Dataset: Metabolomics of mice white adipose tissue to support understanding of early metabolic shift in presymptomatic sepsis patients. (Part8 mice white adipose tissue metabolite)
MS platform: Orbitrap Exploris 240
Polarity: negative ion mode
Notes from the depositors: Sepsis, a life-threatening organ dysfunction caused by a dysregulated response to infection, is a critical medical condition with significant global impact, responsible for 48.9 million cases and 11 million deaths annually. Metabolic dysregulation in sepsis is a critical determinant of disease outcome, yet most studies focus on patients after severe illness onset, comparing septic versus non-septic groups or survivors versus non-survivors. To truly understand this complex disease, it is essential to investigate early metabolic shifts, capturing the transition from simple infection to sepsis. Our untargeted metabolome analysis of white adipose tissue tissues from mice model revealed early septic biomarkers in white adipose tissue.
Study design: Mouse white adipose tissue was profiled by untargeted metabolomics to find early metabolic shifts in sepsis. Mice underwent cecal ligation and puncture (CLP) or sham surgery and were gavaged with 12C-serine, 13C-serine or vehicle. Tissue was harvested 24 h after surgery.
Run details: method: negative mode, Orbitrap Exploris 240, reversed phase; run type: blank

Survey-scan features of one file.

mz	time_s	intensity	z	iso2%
222.841	431	2.6e4	-	-
223.901	432	7.3e4	-	-
247.902	432	4.0e4	-	-
256.868	432	3.9e4	-	-
176.906	432	2.9e4	-	-
102.957	433	4.1e4	-	-
619.767	433	3.2e4	-	-
263.866	433	2.7e4	-	-
121.029	434	3.8e4	-	-
231.924	434	2.7e4	-	-
174.908	434	2.6e4	-	-
294.982	435	3.0e4	-	-
172.893	435	2.8e4	-	-
185.082	435	9.6e4	-	-
102.934	435	6.0e4	-	-
167.108	435	3.5e4	-	-
344.864	435	2.6e4	-	-
84.991	435	2.6e4	-	-
126.905	435	2.5e4	-	-
488.808	435	2.5e4	-	-
203.074	435	2.5e4	-	-
249.032	436	7.6e4	-	-
301.932	436	6.3e4	-	-
289.906	436	3.0e4	-	-
322.941	437	3.3e4	-	-
305.013	437	3.3e4	-	-
100.953	437	2.6e4	-	-
321.991	437	8.9e4	-	-
125.097	437	8.7e4	-	-
209.080	437	6.8e4	-	-
311.962	437	6.6e4	-	-
339.956	437	6.2e4	-	-
299.096	437	6.2e4	-	-
287.023	437	5.8e4	-	-
328.026	437	3.5e4	-	-
173.082	437	3.1e4	-	-
171.066	437	2.6e4	-	-
205.035	437	2.5e4	-	-
230.986	438	4.0e4	-	-
305.870	438	2.6e4	-	-
